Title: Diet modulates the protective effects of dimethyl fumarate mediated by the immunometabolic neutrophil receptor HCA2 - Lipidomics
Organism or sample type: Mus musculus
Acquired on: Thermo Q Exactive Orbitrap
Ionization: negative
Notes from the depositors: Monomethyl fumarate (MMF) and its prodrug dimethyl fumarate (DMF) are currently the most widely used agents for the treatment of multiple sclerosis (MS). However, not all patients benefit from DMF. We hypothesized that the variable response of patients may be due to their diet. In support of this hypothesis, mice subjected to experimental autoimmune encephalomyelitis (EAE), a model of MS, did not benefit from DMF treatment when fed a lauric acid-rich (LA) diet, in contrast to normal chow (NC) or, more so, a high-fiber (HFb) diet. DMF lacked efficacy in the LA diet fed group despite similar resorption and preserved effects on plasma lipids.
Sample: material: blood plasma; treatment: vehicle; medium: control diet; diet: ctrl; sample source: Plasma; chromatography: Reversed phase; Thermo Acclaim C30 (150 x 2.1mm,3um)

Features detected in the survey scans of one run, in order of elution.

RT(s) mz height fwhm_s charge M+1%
632 2348.7242 1.7e5 18 - -
632 1576.1544 1.6e5 29 1 111
632 1598.1749 1.5e5 17 1 73
635 2459.6902 7.3e5 14 1 124
635 750.5441 6.3e5 13 1 50
635 821.5657 4.9e5 14 1 38
635 1603.1692 4.4e5 14 1 59
635 1768.1176 4.3e5 14 1 111
635 1578.1629 4.2e5 18 - -
635 2528.6796 3.6e5 14 1 84
635 886.5810 3.6e5 14 - -
635 1554.1241 3.5e5 14 1 117
635 1646.1553 1.8e5 18 - -
635 862.5362 1.7e5 14 - -
635 934.5341 1.6e5 14 - -
635 1562.1356 1.5e5 22 - -
639 950.5068 5.0e5 17 1 57
639 2417.7226 3.5e5 17 1 164
643 2373.7338 7.3e5 14 1 156
643 760.5289 6.7e5 14 - -
643 2443.7309 6.5e5 10 1 54
643 844.5996 6.4e5 52 - -
643 1685.1670 5.3e5 25 - -
643 1726.1450 3.9e5 28 - -
643 2468.7382 3.7e5 25 - -
645 2491.7385 6.5e5 17 1 155
645 808.5504 3.9e5 14 1 59
645 2560.7293 3.1e5 17 - -
649 871.5766 6.8e5 20 - -
649 2518.7538 5.5e5 20 1 84
649 1610.1365 5.1e5 13 1 110
649 896.6034 2.3e5 14 - -
649 1794.1347 1.8e5 20 1 71
649 1102.7709 1.7e5 14 - -
649 741.5904 1.5e5 14 - -
649 1652.1872 1.5e5 17 - -
653 936.5976 5.8e5 20 1 53
653 795.5164 4.8e5 14 - -
653 854.7275 4.4e5 14 1 60
653 1678.2023 4.1e5 14 1 123
653 274.9806 3.6e5 14 - -
653 2499.7773 3.5e5 17 1 141
653 1654.1577 3.4e5 14 1 103
653 854.4351 2.8e5 14 - -
653 1681.1739 2.4e5 14 - -
653 1811.1142 2.3e5 14 1 100
653 1014.5354 2.0e5 14 - -
656 1000.5204 5.7e5 20 1 55
656 2609.7376 5.4e5 17 1 178
656 700.5282 3.3e5 23 - -
656 875.5681 3.2e5 34 - -
656 984.5524 2.1e5 14 - -
656 1747.1863 2.0e5 14 - -
656 2585.7406 1.5e5 20 1 217
656 894.6214 1.5e5 17 - -
659 1058.5531 6.8e5 9 - -
659 948.5960 5.6e5 20 1 57
662 2453.7770 6.0e5 23 1 71
662 792.5794 4.5e5 12 - -
662 793.6212 4.4e5 14 - -
662 1776.1595 3.6e5 26 - -
665 1673.1595 6.2e5 11 - -
665 1699.1810 3.0e5 27 - -
665 283.2641 1.9e5 24 - -
665 1746.1447 1.6e5 21 - -
668 267.0919 7.1e5 14 - -
668 266.8691 5.8e5 14 3 57
668 1660.2085 5.1e5 14 1 89
668 1616.4064 4.8e5 11 - -
668 832.2344 3.9e5 14 - -
668 872.6051 3.6e5 14 1 72
668 279.2326 3.5e5 17 - -
668 774.5444 3.3e5 20 - -
668 404.2982 3.2e5 14 - -
668 404.0473 2.9e5 14 - -
668 832.7047 2.9e5 11 - -
668 2415.7808 2.7e5 14 1 106
668 699.4956 2.5e5 17 - -
668 266.9722 2.3e5 17 - -
668 1129.5905 2.1e5 21 - -
668 762.5426 2.0e5 17 - -
668 267.0835 1.9e5 11 - -
668 267.3142 1.4e5 11 - -
668 2487.7454 1.4e5 24 - -
668 266.8607 1.4e5 11 - -
668 274.5342 1.4e5 17 - -
668 274.4224 1.1e5 17 - -
671 584.5255 7.7e5 11 1 40
671 1762.1147 5.3e5 17 1 89
671 1606.1563 5.2e5 21 1 122
671 829.9793 3.7e5 18 - -
671 2376.7544 3.5e5 17 1 62
671 960.5486 2.8e5 21 - -
671 1633.1806 2.8e5 21 1 67
671 2393.7462 1.9e5 15 - -
671 2391.7550 1.7e5 27 - -
671 274.6455 1.1e5 14 - -
671 274.7573 1.0e5 14 - -
673 743.5460 7.1e5 18 - -
673 912.5924 5.3e5 27 - -
673 847.5831 5.1e5 31 1 54
673 1528.1293 3.0e5 14 - -
673 1648.1955 2.7e5 12 - -
673 838.5567 2.5e5 36 - -
673 1831.1040 1.9e5 24 - -
673 2548.6948 1.6e5 11 - -
673 438.0977 1.3e5 30 - -
677 2537.7334 7.1e5 18 1 130
677 736.5268 5.8e5 10 1 31
677 990.5389 3.5e5 12 - -
677 1604.1837 1.8e5 16 1 74
677 2461.7390 1.3e5 21 - -
677 325.1843 8.6e4 25 - -
679 826.5639 5.4e5 25 1 50
679 2606.7299 3.8e5 16 1 80
679 2474.6906 3.7e5 10 1 80
679 1044.5139 3.0e5 22 1 42
679 1650.1697 2.6e5 16 - -
679 758.5361 2.5e5 19 - -
679 724.5300 2.3e5 13 - -
679 1676.1507 2.1e5 13 - -
679 850.5618 2.0e5 36 - -
683 902.5162 5.8e5 16 1 52
683 792.5552 5.8e5 13 1 48
683 1688.1013 5.4e5 10 1 109
683 1757.0898 2.7e5 10 - -
683 902.5539 1.6e5 13 - -
683 915.5708 1.5e5 19 1 57
683 2675.7212 1.4e5 16 - -
683 2563.7394 1.3e5 13 - -
683 2611.6768 1.1e5 19 - -
683 855.6462 8.4e4 13 - -
686 1888.1325 4.2e5 19 1 101
686 888.5496 2.7e5 16 - -
686 970.5033 2.5e5 13 - -
686 931.5506 2.3e5 13 - -
686 1776.1572 1.6e5 19 1 103
686 1112.5002 1.3e5 19 1 65
686 942.6074 1.3e5 16 - -
686 1844.1458 1.3e5 16 1 85
686 890.5526 1.2e5 19 - -
686 1534.8616 1.2e5 13 - -
686 981.5864 1.2e5 19 - -
686 1028.5375 1.1e5 19 - -
686 582.5473 1.0e5 16 - -
686 1770.1468 8.5e4 19 - -
686 1726.1423 7.5e4 13 1 119
686 1838.1337 7.2e4 16 - -
689 1170.5318 5.7e5 16 1 52
689 876.5382 3.9e5 13 1 45
689 1238.5162 2.7e5 16 1 60
689 1956.1223 2.7e5 16 1 89
689 990.5713 2.3e5 19 1 71
689 956.5391 2.2e5 16 1 54
689 960.5956 2.1e5 16 - -
689 815.6327 1.8e5 12 - -
689 1048.5705 1.8e5 16 1 57
689 2024.1049 1.6e5 13 1 85
689 1024.5263 1.5e5 16 1 55
689 944.5257 1.5e5 13 - -
689 872.5637 1.5e5 26 - -
689 1116.5607 1.3e5 16 - -
689 1092.5118 1.3e5 13 - -
689 1010.5959 1.3e5 13 - -
689 1051.5452 1.2e5 47 - -
689 1058.5595 1.1e5 15 - -
689 1180.4832 1.1e5 13 - -
689 940.5528 9.2e4 15 - -
689 1119.5336 9.0e4 43 - -
693 762.5674 7.1e5 19 1 45
693 789.6156 4.5e5 15 1 49
693 908.5979 2.5e5 12 1 52
693 702.5450 1.5e5 28 - -
693 729.5933 1.1e5 15 - -
696 1528.1331 6.0e5 13 1 99
696 1014.4910 4.7e5 13 - -
696 879.6619 3.0e5 16 - -
696 769.5593 2.8e5 16 - -
696 780.5924 2.1e5 16 1 56
696 732.5564 1.3e5 12 - -
698 889.5850 3.2e5 13 - -
698 712.5304 2.8e5 13 - -
698 890.6286 2.4e5 16 1 58
698 1646.1362 1.8e5 13 - -
698 818.5337 1.5e5 13 - -
698 934.6162 1.3e5 16 - -
698 405.1897 1.3e5 42 - -
698 974.6124 1.1e5 13 - -
698 850.6445 9.6e4 28 - -
702 788.5827 6.9e5 17 1 44
702 1622.1340 6.0e5 13 1 80
702 980.6754 5.0e5 17 1 69
702 1016.5858 5.0e5 17 1 60
702 886.5816 4.5e5 23 1 46
702 762.5110 4.0e5 17 - -
702 1690.1185 3.1e5 13 1 111
702 1578.1501 2.9e5 13 1 88
702 1666.2062 2.9e5 17 1 107
702 1084.5725 2.5e5 17 1 67
702 954.5690 1.9e5 26 1 56
702 1735.1935 1.8e5 17 - -
702 1759.1026 1.6e5 10 - -
702 1152.5623 1.2e5 17 - -
702 728.5616 1.2e5 17 - -
702 1652.2192 9.9e4 26 1 97
702 1914.1502 9.7e4 42 1 100
702 1022.5556 9.5e4 29 - -
702 1720.2100 8.8e4 17 - -
702 895.6266 8.6e4 38 - -
702 1864.1540 8.4e4 32 - -
705 1642.2019 7.4e5 17 1 96
705 1692.2183 7.0e5 14 1 107
705 758.5718 6.7e5 17 1 39
705 846.5795 5.2e5 20 - -
705 800.5620 5.2e5 17 1 58
705 1760.2087 5.0e5 14 1 101
705 900.6340 4.4e5 17 1 68
705 1710.1883 4.3e5 20 1 100
705 913.5832 4.3e5 14 - -
705 871.6238 4.1e5 31 1 20
705 938.6102 3.6e5 31 1 47
705 1630.2068 3.6e5 14 1 95
705 1472.8834 3.3e5 17 1 75
705 873.6010 3.1e5 20 1 40
705 914.5710 2.9e5 26 - -
705 1778.1762 2.9e5 20 1 99
705 1828.1951 2.7e5 14 1 97
705 2616.7878 2.4e5 14 1 73
705 2549.8086 2.2e5 11 - -
705 932.6020 2.2e5 20 - -
705 726.5467 2.0e5 23 - -
705 1897.1820 2.0e5 17 - -
705 1698.1933 1.8e5 26 1 100
705 1846.1620 1.6e5 26 1 105
705 873.6708 1.5e5 14 - -
705 1766.1784 1.4e5 20 1 111
705 941.5896 1.3e5 26 - -
705 2590.7715 1.3e5 14 - -
705 2685.7823 1.1e5 14 - -
705 1726.1807 1.0e5 23 1 111
705 1965.1658 9.9e4 14 - -
705 1659.1976 9.6e4 20 - -
705 438.0990 8.5e4 35 - -
705 1000.5923 8.0e4 26 - -
705 609.3423 6.6e4 29 - -
705 1078.5705 5.7e4 33 - -
709 910.5200 6.6e5 17 1 56
709 1872.1768 4.8e5 20 1 108
709 1654.1385 4.8e5 10 - -
709 978.5077 3.8e5 13 1 59
709 1723.1283 3.5e5 10 - -
709 856.5408 3.3e5 20 1 45
709 1940.1647 2.7e5 20 1 98
709 1002.5389 2.3e5 20 1 57
709 1006.5987 1.7e5 33 1 48
709 982.5541 1.7e5 29 1 80
709 1070.5285 1.6e5 29 1 67
709 2008.1529 1.5e5 20 1 89
709 781.6231 1.3e5 16 - -
709 916.5654 1.3e5 20 - -
709 2077.1421 1.1e5 16 1 72
709 1036.6120 1.0e5 29 - -
709 986.5705 1.0e5 17 - -
709 968.6221 9.3e4 23 - -
709 849.5838 8.9e4 17 - -
709 1122.5451 8.6e4 23 - -
709 1794.1712 8.4e4 23 1 102
709 797.5323 8.0e4 14 - -
709 970.5885 6.9e4 22 - -
709 1834.1644 6.9e4 35 - -
709 1982.1362 5.7e4 23 1 114
712 1128.5590 7.4e5 31 1 56
712 834.6039 4.7e5 23 1 55
712 1196.5471 3.6e5 33 - -
712 1046.4943 2.1e5 13 1 50
712 1050.5412 1.5e5 37 - -
712 1009.5774 1.1e5 28 - -
712 1138.5160 1.0e5 31 - -
712 1118.5276 9.9e4 26 - -
712 1114.4823 8.7e4 12 - -
712 1198.5547 8.2e4 20 - -
712 1052.5458 7.7e4 43 - -
712 1930.1366 5.8e4 18 - -
716 704.5617 7.4e5 18 1 42
716 878.5541 2.1e5 16 1 51
716 1576.1904 1.9e5 16 1 95
716 1645.1993 1.7e5 26 - -
716 906.5859 1.7e5 18 1 51
716 852.5762 1.3e5 45 1 45
716 1848.1622 1.0e5 29 1 66
716 946.5436 8.6e4 12 - -
716 1782.1640 5.6e4 12 - -
718 832.5697 2.3e5 15 1 64
718 1264.5327 2.2e5 29 1 56
718 1602.2065 1.9e5 18 1 109
718 908.6404 1.9e5 20 1 82
718 900.5539 1.7e5 17 1 49
718 785.5919 1.4e5 18 - -
718 1713.1813 1.3e5 29 1 67
718 968.5408 1.3e5 17 - -
718 1875.1766 1.2e5 28 - -
718 1740.1868 1.2e5 12 - -
718 840.6595 9.4e4 12 - -
718 1077.5613 9.2e4 30 - -
718 1656.2240 8.2e4 26 1 105
718 1917.1386 6.3e4 14 - -
718 790.6753 5.6e4 14 - -
718 991.5745 4.7e4 22 - -
718 2146.1250 4.3e4 12 - -
721 1466.8760 7.1e5 14 1 86
721 808.5871 4.2e5 16 1 44
721 926.5727 4.1e5 19 1 58
721 836.5817 2.4e5 17 1 50
721 1197.5497 2.1e5 36 - -
721 815.6322 1.7e5 14 - -
721 1680.2218 1.3e5 12 1 100
721 1332.5234 1.2e5 26 1 59
721 916.6460 1.2e5 14 1 61
721 1748.2103 1.1e5 12 1 82
721 1534.8634 9.2e4 13 1 92
721 1816.1996 8.7e4 14 1 113
721 1186.5161 7.1e4 23 1 64
721 1884.1840 7.1e4 11 1 117
721 1206.5037 5.9e4 20 - -
721 1213.5375 4.8e4 20 - -
721 1058.5627 4.6e4 19 - -
721 782.5695 4.4e4 14 - -
725 1004.5856 5.4e5 16 1 54
725 752.5625 4.9e5 14 1 44
725 994.5579 3.0e5 19 1 58
725 1072.5737 2.9e5 19 1 63
725 859.5886 2.8e5 19 - -
725 1140.5619 2.3e5 13 1 58
725 1062.5451 2.2e5 19 1 57
725 1130.5296 1.7e5 19 1 48
725 674.5152 1.3e5 13 - -
725 1208.5506 1.2e5 16 1 60
725 1198.5178 1.1e5 19 - -
725 740.6079 9.2e4 11 - -
725 1400.5101 7.4e4 22 1 63
725 1171.5347 6.3e4 22 - -
725 1266.5104 6.1e4 19 - -
725 1334.4945 5.4e4 16 - -
725 1344.5281 5.0e4 13 - -
725 1468.4995 4.5e4 13 - -
727 1276.5398 7.4e4 13 1 79
729 792.5580 4.7e5 13 1 54
729 772.6338 1.2e5 13 1 42
729 730.5427 1.1e5 17 1 56
729 818.6326 9.3e4 13 - -
729 860.5444 9.0e4 10 - -
729 1103.5447 8.2e4 22 - -
729 904.4953 6.8e4 13 - -
729 1238.5186 6.6e4 25 - -
729 452.9237 4.0e4 10 - -
732 889.5846 3.8e5 17 1 57
732 836.5454 2.6e5 10 1 53
732 768.5204 2.1e5 17 1 50
732 904.5348 1.4e5 10 - -
732 861.5429 1.1e5 14 - -
732 972.5247 8.3e4 10 - -
732 836.5092 7.6e4 10 - -
732 588.8996 6.6e4 13 - -
732 520.9114 6.6e4 17 - -
732 929.5305 6.5e4 10 - -
732 1589.1756 6.0e4 16 - -
732 940.5501 4.9e4 17 - -
732 656.8877 4.5e4 10 - -
732 952.5869 4.4e4 10 1 96
735 980.5264 7.3e5 14 1 55
735 1048.5141 5.0e5 14 1 54
735 1116.5009 2.9e5 14 1 55
735 1184.4881 1.9e5 10 - -
735 884.6003 8.2e4 10 1 71
735 934.6176 6.4e4 29 - -
735 890.6325 4.6e4 10 - -
738 866.6309 4.9e5 24 1 48
738 738.5108 2.9e5 14 1 48
738 956.6777 2.4e5 12 1 59
738 854.5555 1.4e5 14 - -
738 794.5342 1.0e5 12 - -
738 922.4930 6.2e4 14 - -
741 726.5468 6.3e5 19 1 45
741 1048.5731 5.3e5 24 1 50
741 814.5997 5.1e5 19 1 46
741 908.6025 4.2e5 19 1 66
741 834.5720 3.1e5 19 1 42
741 1522.9011 2.8e5 13 1 93
741 976.5901 2.0e5 22 1 66
741 704.5136 1.5e5 13 - -
741 888.6348 1.2e5 16 - -
741 902.5647 8.9e4 22 1 47
741 970.5529 7.8e4 22 - -
741 1091.4879 6.5e4 16 - -
741 990.5356 6.4e4 19 - -
741 1106.5320 5.1e4 19 - -
744 1549.3804 7.8e5 13 1 69
744 886.5216 7.1e5 16 1 52
744 2280.4921 5.2e5 13 1 142
744 954.5099 4.7e5 16 1 55
